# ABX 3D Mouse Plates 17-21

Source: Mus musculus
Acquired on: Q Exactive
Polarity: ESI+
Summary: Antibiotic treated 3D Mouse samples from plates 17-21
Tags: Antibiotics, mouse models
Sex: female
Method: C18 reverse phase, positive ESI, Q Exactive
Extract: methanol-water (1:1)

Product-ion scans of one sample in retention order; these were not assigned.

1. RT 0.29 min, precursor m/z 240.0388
mz <- c(166.0023, 184.0120, 197.9516, 210.0275, 215.9627, 222.0294, 240.0388)
I <- c(11, 30, 15, 3, 5, 3, 100)

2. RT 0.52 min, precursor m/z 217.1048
mz <- c(109.8493, 157.0263, 194.9443, 217.1044)
I <- c(6, 14, 10, 100)

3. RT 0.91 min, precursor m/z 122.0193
mz <- c(60.9868, 62.9294, 78.9973, 80.9303, 84.9598, 97.0076, 99.0033, 104.0087, 107.0730, 122.0192)
I <- c(2, 2, 5, 1, 7, 25, 4, 3, 1, 100)

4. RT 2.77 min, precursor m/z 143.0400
mz <- c(60.9869, 78.9972, 84.9598, 97.0076, 102.0130, 118.9674, 120.0235, 120.9651)
I <- c(4, 7, 28, 23, 12, 13, 100, 4)

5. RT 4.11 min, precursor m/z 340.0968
mz <- c(51.9113, 55.9351, 71.9298, 72.9377, 84.0894, 90.9480, 142.8737, 165.9708, 229.0544, 245.0479, 253.9870, 267.0676, 285.0780)
I <- c(4, 25, 7, 5, 6, 6, 6, 7, 7, 7, 5, 74, 100)

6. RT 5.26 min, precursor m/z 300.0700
mz <- c(67.0548, 215.9025, 227.0380, 235.8706, 243.0308, 245.0475, 253.8817, 276.8981)
I <- c(8, 13, 6, 25, 6, 100, 13, 7)

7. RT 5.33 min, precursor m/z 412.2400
mz <- c(105.9488, 175.9926, 208.1103, 211.9120, 235.1307, 270.2225, 353.1400, 365.1935, 368.7177, 397.3333)
I <- c(25, 27, 24, 23, 100, 27, 31, 41, 28, 26)

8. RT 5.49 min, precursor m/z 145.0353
mz <- c(62.9295, 84.9598, 97.0076, 103.9555, 120.9650, 121.9662, 122.0192)
I <- c(11, 4, 8, 7, 7, 59, 100)

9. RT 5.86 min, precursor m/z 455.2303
mz <- c(317.1786, 335.1893, 336.1936, 353.2033, 391.2182, 409.2266)
I <- c(58, 100, 10, 14, 4, 10)

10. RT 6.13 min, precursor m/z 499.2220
mz <- c(122.8487, 150.8758, 168.9776, 184.0729, 205.0666, 229.0737, 315.1625, 333.1733, 351.1841, 369.1966, 407.2100, 471.9560)
I <- c(7, 5, 5, 7, 5, 19, 6, 88, 100, 20, 10, 6)

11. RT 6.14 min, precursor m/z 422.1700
mz <- c(55.9349, 72.9374, 245.0483, 259.0632, 348.1381, 349.1460, 350.1508, 367.1567)
I <- c(5, 9, 8, 9, 22, 100, 5, 55)

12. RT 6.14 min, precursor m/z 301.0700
mz <- c(227.0357, 243.0318, 245.0473, 246.0505, 263.0598)
I <- c(13, 13, 100, 13, 8)

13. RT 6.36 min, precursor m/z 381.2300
mz <- c(209.1151, 237.1101, 263.1253, 293.1349, 322.2729)
I <- c(82, 100, 51, 7, 11)

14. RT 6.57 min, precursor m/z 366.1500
mz <- c(55.9348, 72.9376, 90.9478, 96.0183, 128.0083, 179.0680, 191.1037, 192.1079, 209.1148, 221.1154, 277.1407, 278.1445, 349.1462)
I <- c(10, 5, 6, 16, 10, 5, 24, 4, 21, 11, 100, 23, 11)

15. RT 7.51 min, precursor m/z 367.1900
mz <- c(95.0857, 116.9720, 116.9844, 131.0002, 140.0003, 143.0003, 145.0158, 157.0161, 158.9952, 159.0315, 167.0365, 170.9951, 173.0108, 174.9899, 177.0057, 181.0522, 185.0110, 187.0280, 189.0055, 191.0210, 199.0260, 203.0211, 285.1361, 303.1460, 304.1510, 321.1561, 326.1616, 339.1677)
I <- c(5, 34, 16, 24, 6, 11, 20, 14, 25, 5, 5, 12, 54, 50, 33, 14, 14, 9, 49, 12, 11, 13, 16, 100, 5, 45, 5, 13)

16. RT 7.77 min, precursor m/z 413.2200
mz <- c(131.0000, 140.9844, 142.9998, 145.0159, 153.0205, 157.0158, 166.9851, 167.0368, 171.0319, 174.9899, 181.0520, 185.0103, 189.0057, 195.0677, 199.0269, 203.0204, 205.0010, 217.0370, 231.0160, 237.1147, 241.0361, 245.0314, 259.0473, 273.0625, 287.0793, 338.1868, 371.1728, 413.2198)
I <- c(36, 17, 22, 23, 17, 40, 41, 25, 26, 20, 39, 19, 35, 30, 17, 30, 29, 20, 57, 16, 19, 100, 89, 25, 16, 18, 18, 82)

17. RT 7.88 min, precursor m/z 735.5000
mz <- c(51.0616, 53.9589, 58.0605, 86.0966, 96.0184, 154.0265, 184.0732, 185.0774, 203.7951, 269.1357, 321.1664, 386.2022, 668.9438)
I <- c(5, 6, 6, 12, 10, 8, 100, 9, 10, 46, 60, 9, 8)

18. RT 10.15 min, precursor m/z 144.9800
mz <- c(62.9295, 103.9555, 121.9661, 144.9821)
I <- c(17, 12, 100, 5)

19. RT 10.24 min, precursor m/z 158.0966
mz <- c(90.9767, 117.9600, 158.0966)
I <- c(26, 9, 100)

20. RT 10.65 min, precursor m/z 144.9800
mz <- c(62.9295, 103.9556, 121.9662, 144.9821)
I <- c(19, 11, 100, 5)

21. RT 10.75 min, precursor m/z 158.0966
mz <- c(50.9220, 78.0468, 90.9767, 117.9598, 158.0965)
I <- c(3, 3, 26, 4, 100)

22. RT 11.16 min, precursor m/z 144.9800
mz <- c(62.9294, 103.9556, 121.9661, 144.9822)
I <- c(21, 11, 100, 5)

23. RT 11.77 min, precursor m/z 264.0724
mz <- c(58.0656, 84.0463, 87.9771, 152.0566, 195.9705)
I <- c(50, 9, 53, 100, 46)
